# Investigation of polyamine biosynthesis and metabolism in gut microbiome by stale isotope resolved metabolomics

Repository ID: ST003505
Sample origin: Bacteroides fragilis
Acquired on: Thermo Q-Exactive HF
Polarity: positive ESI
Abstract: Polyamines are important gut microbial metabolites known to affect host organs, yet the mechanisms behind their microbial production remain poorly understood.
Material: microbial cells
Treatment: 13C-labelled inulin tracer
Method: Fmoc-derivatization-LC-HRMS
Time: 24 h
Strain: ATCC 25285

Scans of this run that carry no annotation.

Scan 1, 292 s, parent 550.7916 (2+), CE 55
120.0813 34
127.0868 45
136.0759 76
155.0816 100
183.1499 56
204.6425 38
217.1336 33
230.1140 42
304.8675 32
458.2216 29

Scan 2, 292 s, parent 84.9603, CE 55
56.0503 4
56.9656 92
71.9526 24
84.9604 100

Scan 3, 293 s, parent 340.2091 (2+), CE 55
70.0659 46
73.0292 100
81.0706 32
84.0815 34
89.0604 92
145.0498 32
202.4468 93
220.0551 47
304.8615 29
304.8827 50

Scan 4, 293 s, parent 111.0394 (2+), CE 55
56.9656 33
68.9529 86
68.9979 31
70.9425 37
86.9933 29
100.0248 49
105.0037 100
107.0258 73
202.6276 36
202.6395 69

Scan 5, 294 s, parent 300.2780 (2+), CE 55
58.0660 100
70.0659 8
81.0706 7
130.0653 9
140.1436 20
174.9854 7
175.0870 8
199.0550 6
209.1514 9
235.1668 10

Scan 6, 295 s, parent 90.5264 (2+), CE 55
56.9657 50
65.0394 12
68.9529 100
76.5157 11
79.0188 10
87.0047 16
88.0239 10
113.9641 42
115.9647 10
131.9743 9

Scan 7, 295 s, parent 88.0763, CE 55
70.0659 1
71.9615 1
88.0763 100

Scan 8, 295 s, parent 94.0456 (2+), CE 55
67.0550 20
91.0017 46
92.0001 15
102.5097 17
121.9582 58
123.9550 17
130.9585 50
132.9552 19
148.9689 100
150.9659 34

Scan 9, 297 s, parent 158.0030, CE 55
78.9977 37
97.0082 100
106.9924 42
120.0240 7
125.0028 56
130.0083 4
148.0186 3

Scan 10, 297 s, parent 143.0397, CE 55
51.9155 10
56.9656 21
60.9183 11
78.9978 38
84.9604 23
91.0549 14
97.0082 91
120.0240 100
138.0344 83

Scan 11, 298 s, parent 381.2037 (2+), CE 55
70.0659 21
72.0816 24
81.0705 42
84.0815 23
99.0446 38
120.0578 100
123.1172 25
145.0499 54
159.0654 26
202.1078 21

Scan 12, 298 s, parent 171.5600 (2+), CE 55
56.9656 67
72.0452 77
89.0715 48
91.0549 56
97.0082 100
120.0241 38
129.0521 39
138.0573 63
144.0811 39
160.0522 89

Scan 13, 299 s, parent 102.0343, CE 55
60.9873 10
78.9977 30
97.0081 100

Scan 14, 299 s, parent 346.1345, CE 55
159.0473 22
160.0552 100
164.0501 8
183.0712 8
259.1026 20
277.1130 49
295.1241 12
305.1080 37
323.1185 98
346.1348 11

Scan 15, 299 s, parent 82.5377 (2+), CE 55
55.0551 9
56.9657 58
67.5107 12
71.0299 100
72.0287 11
76.5158 10
80.0351 26
82.5378 25
100.0249 25
121.9582 9

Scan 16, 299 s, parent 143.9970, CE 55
56.9658 15
62.9299 57
78.9978 25
84.9605 72
97.0083 92
108.9084 15
120.0239 70
121.9666 100
126.9692 13
138.0345 36

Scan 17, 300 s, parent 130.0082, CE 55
60.9873 7
78.9977 26
97.0081 100
102.0135 4
120.0239 24

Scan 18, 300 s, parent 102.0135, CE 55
60.9873 12
78.9977 31
97.0081 100

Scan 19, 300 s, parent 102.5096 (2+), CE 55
60.9873 10
78.9977 33
97.0081 100
120.0239 19

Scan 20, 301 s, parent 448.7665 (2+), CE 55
70.0659 100
72.0815 55
98.0606 31
116.0710 50
120.0812 54
179.0858 48
203.6331 34
301.0862 54
319.0970 29
375.0719 36

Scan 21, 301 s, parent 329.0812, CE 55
56.9656 9
84.9604 22
154.0177 16
160.0553 14
172.0283 13
177.0227 12
283.0757 8
301.0862 100
319.0967 42
324.1026 12

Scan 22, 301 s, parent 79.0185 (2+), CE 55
56.9656 44
67.5106 4
76.5159 10
95.0496 6
97.0082 100
120.0239 15

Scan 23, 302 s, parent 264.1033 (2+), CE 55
57.0707 58
70.0659 98
88.0763 45
91.0548 53
120.0811 100
192.0031 53
201.2045 66
203.6439 44
301.0866 91
319.0973 48

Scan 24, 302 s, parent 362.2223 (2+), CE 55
70.0658 54
73.0291 90
81.0707 36
84.0815 36
89.0605 98
120.0812 100
129.0186 77
130.0656 37
145.0498 37
202.1069 32

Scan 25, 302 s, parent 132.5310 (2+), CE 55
82.9289 37
86.0972 62
97.0082 97
99.0037 60
104.9083 100
105.0703 48
117.0576 64
122.0195 99
123.9551 30
204.1139 38

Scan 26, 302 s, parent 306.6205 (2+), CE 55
55.0552 41
70.0659 29
72.0816 100
120.0812 23
160.0554 32
203.5718 56
244.1125 33
278.1165 24
304.8699 41
324.1231 23

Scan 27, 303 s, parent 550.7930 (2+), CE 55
127.0869 30
136.0759 100
155.0817 98
183.1495 47
204.3178 24
204.3279 67
213.0872 25
217.1338 32
230.1136 27
304.8772 42

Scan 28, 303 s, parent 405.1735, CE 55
70.0659 73
86.0972 51
89.0604 60
99.0445 55
120.0811 53
129.0187 88
130.0655 96
144.0808 51
145.0495 93
405.1753 100

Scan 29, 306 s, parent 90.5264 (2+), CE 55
56.9656 29
62.8477 6
65.0394 13
67.9168 6
68.9528 100
70.7878 7
72.9379 15
87.0047 11
113.9640 45
131.9744 8

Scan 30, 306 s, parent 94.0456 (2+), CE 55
91.0017 61
92.0002 17
102.5096 13
121.9582 46
123.9552 14
130.9584 56
132.9554 15
148.9690 100
150.9659 30
171.9851 20

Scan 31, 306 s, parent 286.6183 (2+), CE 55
72.0815 4
86.0970 4
120.0811 4
128.1073 6
130.0654 100
131.0686 22
132.0722 7
160.0554 8
244.0304 5
277.1133 7

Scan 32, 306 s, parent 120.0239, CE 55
78.9976 28
91.0548 83
97.0081 52
103.0547 100
120.0240 31

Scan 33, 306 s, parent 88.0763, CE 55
70.0659 1
88.0763 100

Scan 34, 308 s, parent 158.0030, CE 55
78.9977 39
97.0081 100
106.9924 38
120.0239 7
125.0028 52
130.0082 4
148.0186 3

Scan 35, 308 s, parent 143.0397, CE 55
60.9873 20
65.8871 10
78.9977 51
80.9754 10
81.0505 9
84.9604 22
94.0122 9
97.0081 100
120.0238 97
138.0343 54

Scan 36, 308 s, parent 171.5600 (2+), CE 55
56.9656 20
72.0451 70
78.9977 23
83.0862 24
89.0715 46
97.0081 100
120.0239 45
130.0082 21
144.0809 36
148.0186 24

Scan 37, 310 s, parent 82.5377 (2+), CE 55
55.0551 10
56.9656 82
67.5106 17
71.0298 100
72.0286 10
76.5159 8
80.0350 26
82.5378 22
100.0249 22
121.9583 9

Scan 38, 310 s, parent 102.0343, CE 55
60.9873 10
78.9977 32
97.0081 100

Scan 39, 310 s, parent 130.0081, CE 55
60.9873 9
78.9977 29
97.0081 100
120.0239 25

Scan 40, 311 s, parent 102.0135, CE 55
60.9873 11
78.9977 31
97.0081 100

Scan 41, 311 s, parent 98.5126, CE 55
56.9656 100
68.9528 29
70.0660 4
72.9379 6
81.0706 7

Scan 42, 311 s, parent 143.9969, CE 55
62.9298 58
78.9977 16
84.9603 100
97.0080 82
102.9707 17
103.9561 20
117.0703 15
120.0238 50
121.9665 84
138.0341 52

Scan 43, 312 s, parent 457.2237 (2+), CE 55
70.0658 66
72.0815 100
86.0970 30
91.0549 15
107.0496 27
136.0757 40
141.1020 15
169.0969 24
206.8940 22
211.1079 21

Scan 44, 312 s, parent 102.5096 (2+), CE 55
60.9873 11
78.9977 33
97.0081 100
120.0239 19

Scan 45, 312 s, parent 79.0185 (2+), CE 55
56.9656 40
60.9873 5
67.5107 7
76.5159 11
95.0497 7
97.0081 100
120.0239 16

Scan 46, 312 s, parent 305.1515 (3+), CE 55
70.0659 46
72.0815 59
91.0549 26
146.0968 33
152.0499 100
160.0554 41
202.8116 34
202.8235 33
277.1135 28
323.1188 65

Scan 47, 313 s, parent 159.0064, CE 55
78.9977 24
97.0081 100
106.9924 29
120.0239 12
125.0028 46
130.0082 6
148.0186 6

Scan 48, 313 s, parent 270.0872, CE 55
163.0546 6
169.0648 6
181.0652 14
185.0711 100
186.0744 5
197.0598 5
213.0661 7
215.0704 5
247.1123 10
265.1228 19

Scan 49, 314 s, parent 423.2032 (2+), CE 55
70.0659 100
72.0814 12
77.3319 14
81.0707 11
84.0815 11
145.0498 12
169.1334 11
179.0861 11
209.2541 13
381.2081 11

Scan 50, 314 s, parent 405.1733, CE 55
61.0508 34
70.0659 43
86.0971 38
129.0184 52
143.8951 28
145.0495 43
179.0847 27
304.8734 100
331.8975 27
405.1728 50

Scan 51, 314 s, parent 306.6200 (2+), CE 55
70.0659 49
72.0815 100
81.0706 29
91.0549 38
120.0812 37
230.0968 49
235.0339 42
244.1119 94
244.2280 41
292.0669 76

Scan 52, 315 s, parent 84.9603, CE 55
56.0503 3
56.9656 100
71.9526 22
84.9604 95

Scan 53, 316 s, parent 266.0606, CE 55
56.9656 44
58.0742 39
86.0970 37
91.0548 100
97.0082 40
125.0029 54
138.0343 50
197.0393 45
212.0864 70
243.0445 87

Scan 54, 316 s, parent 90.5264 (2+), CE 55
56.9656 47
65.0394 21
67.5108 11
68.9529 100
72.9380 13
76.5159 12
87.0047 18
113.9641 45
115.9646 7
131.9745 21

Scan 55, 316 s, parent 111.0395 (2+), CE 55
68.9528 91
70.9425 38
83.0610 30
86.9933 45
96.5313 77
100.0248 66
105.0038 100
105.5365 47
106.0044 59
107.0012 30

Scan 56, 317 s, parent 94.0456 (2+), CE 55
91.0017 84
91.4820 21
102.5095 25
121.9583 54
123.9552 20
130.9585 64
132.9554 24
148.9691 100
150.9659 29
171.9851 20

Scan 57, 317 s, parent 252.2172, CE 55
56.9657 100
60.8924 47
91.0548 88
93.0704 47
121.0084 73
154.9075 72
159.0228 53
173.9527 49
207.0922 62
229.0311 60

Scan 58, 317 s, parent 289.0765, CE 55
70.0659 69
72.0815 45
84.0814 48
86.0970 61
91.0549 81
130.0654 100
145.0496 44
181.0441 47
197.0393 66
243.0445 73

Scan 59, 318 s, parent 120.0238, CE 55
51.0056 31
51.9303 34
60.9364 38
60.9809 30
63.0276 34
76.0659 33
91.0549 91
97.0082 89
103.0548 100
120.0239 93

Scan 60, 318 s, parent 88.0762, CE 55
66.9524 1
67.9526 1
70.0659 1
72.8783 1
88.0763 100

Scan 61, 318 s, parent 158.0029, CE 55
60.9873 3
78.9977 35
97.0081 100
106.9924 39
120.0239 7
125.0028 56
130.0082 4
148.0187 4

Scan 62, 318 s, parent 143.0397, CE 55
60.9872 16
65.9400 11
65.9822 9
78.9977 31
84.9603 14
94.0418 9
97.0082 90
102.0136 13
120.0239 100
138.0343 70

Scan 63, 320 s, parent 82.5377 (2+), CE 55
55.0551 9
56.9656 69
67.5106 11
71.0299 100
76.5160 10
80.0351 27
82.5378 24
100.0249 23
121.9582 8
148.9691 8

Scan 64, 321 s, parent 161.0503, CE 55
78.9978 4
97.0082 12
118.0656 4
120.0239 10
136.0550 4
138.0343 100
144.0810 6
161.0503 15

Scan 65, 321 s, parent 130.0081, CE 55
60.9873 7
78.9977 29
88.1127 4
97.0082 100
102.0137 4
120.0239 24

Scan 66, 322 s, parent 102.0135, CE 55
60.9873 11
78.9978 33
97.0082 100

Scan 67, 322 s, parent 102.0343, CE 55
60.9873 10
78.9977 30
97.0081 100

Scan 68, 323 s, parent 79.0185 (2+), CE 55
56.9656 39
60.9873 5
67.5107 9
76.5158 8
95.0497 6
97.0082 100
113.9642 4
120.0239 13

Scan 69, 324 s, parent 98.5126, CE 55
56.9657 100
68.9529 26
70.0658 5
72.9379 3
81.0706 5

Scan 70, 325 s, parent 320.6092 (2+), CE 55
70.0658 21
81.0707 10
82.0658 8
91.0548 8
99.0923 12
123.1174 7
145.0498 14
178.0778 28
179.0856 100
202.1077 10

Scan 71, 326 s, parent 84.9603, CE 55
56.0503 3
56.9656 96
71.9527 22
84.9604 100

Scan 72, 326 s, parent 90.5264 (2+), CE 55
56.9656 43
65.0394 50
67.5107 9
68.9529 100
71.2623 5
72.9380 9
76.5159 10
87.0047 13
113.9641 35
131.9745 15

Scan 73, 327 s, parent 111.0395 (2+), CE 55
68.9529 100
70.9427 24
83.0609 73
86.9935 20
93.0454 39
95.0610 39
96.5315 36
105.0038 67
107.0013 22
207.6810 26

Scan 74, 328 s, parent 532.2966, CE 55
73.0291 100
89.0603 9

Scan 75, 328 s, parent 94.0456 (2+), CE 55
67.0550 17
91.0018 48
92.0001 15
102.5095 18
121.9583 44
123.9550 16
130.9585 48
132.9555 18
148.9690 100
150.9659 23

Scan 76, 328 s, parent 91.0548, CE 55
56.9656 8
60.9976 1
61.0484 1
61.0619 1
61.9773 1
65.0394 18
65.9258 1
66.0395 1
81.0136 1
91.0549 100

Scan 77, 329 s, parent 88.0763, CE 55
70.0659 1
88.0764 100

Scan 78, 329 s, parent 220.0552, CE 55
78.9977 4
91.0548 100
92.0582 4
93.0705 4
97.0082 26
151.0336 6
169.0442 18
174.9851 4
197.0391 12
215.0496 17

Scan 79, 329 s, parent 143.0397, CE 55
60.9873 12
78.9977 37
80.9686 8
84.9603 25
97.0082 86
102.0133 11
109.1457 7
120.0239 100
136.8977 7
138.0343 64

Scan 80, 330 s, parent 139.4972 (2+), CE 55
56.9657 26
65.7900 18
68.4936 17
69.0343 33
83.0498 18
97.0654 24
98.8982 37
116.9667 35
174.9852 100
202.4333 90

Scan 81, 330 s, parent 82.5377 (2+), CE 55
55.0551 8
56.9656 85
67.5107 15
71.0298 100
72.0287 11
80.0350 21
82.5377 22
100.0249 23
121.9582 9
148.9690 11

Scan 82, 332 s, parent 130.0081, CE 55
60.9873 7
78.9977 25
97.0081 100
120.0239 23

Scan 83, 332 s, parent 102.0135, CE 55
60.9873 10
78.9977 30
97.0081 100

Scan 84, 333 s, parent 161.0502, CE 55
78.9978 3
91.0548 3
97.0081 11
118.0655 3
120.0239 10
136.0549 3
138.0343 100
144.0809 27
161.0503 14

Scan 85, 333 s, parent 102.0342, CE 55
60.9873 9
78.9977 29
97.0081 100

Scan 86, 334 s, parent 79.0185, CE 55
56.9656 100
58.5055 5
60.0452 6
60.9873 11
65.5419 5
67.5107 14
72.9379 6
76.5158 26
77.1610 5
79.0220 6

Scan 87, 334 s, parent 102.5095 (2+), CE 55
60.9873 10
78.9977 32
97.0081 100
120.0239 20

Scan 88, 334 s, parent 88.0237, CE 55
70.0659 100

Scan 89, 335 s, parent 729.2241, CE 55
95.0609 7
171.9932 100
174.0089 28
174.9929 30
179.0858 11
192.0196 7
199.9881 32
202.1584 8
213.0198 9
217.9987 51

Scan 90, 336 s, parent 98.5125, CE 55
56.9430 3
56.9656 100
68.9529 35
70.0659 4
72.9379 7

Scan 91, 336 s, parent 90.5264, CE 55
56.9657 16
60.9117 5
65.0394 70
65.9961 6
68.9529 100
72.9382 6
87.0048 10

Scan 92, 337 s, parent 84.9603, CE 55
56.0503 5
56.9656 97
71.9526 26
84.9603 100

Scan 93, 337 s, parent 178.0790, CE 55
88.0221 1
91.0548 1
97.0082 1
105.0703 1
132.0809 1
152.0623 2
160.0553 1
176.0622 1
178.0779 100

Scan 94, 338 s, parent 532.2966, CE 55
73.0291 100
89.0603 6

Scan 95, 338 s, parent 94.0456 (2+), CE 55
68.0503 35
91.0018 67
102.5097 26
121.9583 52
123.9551 18
130.9583 56
132.9551 24
148.9690 100
150.9658 37
171.9849 20

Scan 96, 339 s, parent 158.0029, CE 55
60.9872 3
78.9977 39
97.0081 100
106.9924 40
120.0238 7
125.0028 58
130.0081 5
148.0186 4

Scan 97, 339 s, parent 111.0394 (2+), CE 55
68.9529 47
70.9427 20
83.0611 14
88.9529 12
95.0610 100
96.5314 27
100.0248 15
105.0038 37
204.2513 15
204.2631 20

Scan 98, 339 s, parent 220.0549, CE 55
78.9977 5
91.0548 100
92.0582 4
93.0704 5
97.0081 24
120.0238 3
151.0336 6
169.0441 19
197.0391 11
215.0495 15

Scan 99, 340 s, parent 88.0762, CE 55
54.0779 1
66.0087 1
70.0659 1
80.8803 1
80.9232 1
88.0763 100

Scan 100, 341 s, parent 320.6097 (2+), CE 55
70.0659 35
82.0659 10
84.0451 10
91.0548 12
99.0922 21
145.0497 7
178.0780 27
179.0857 100
190.0391 8
207.5608 7
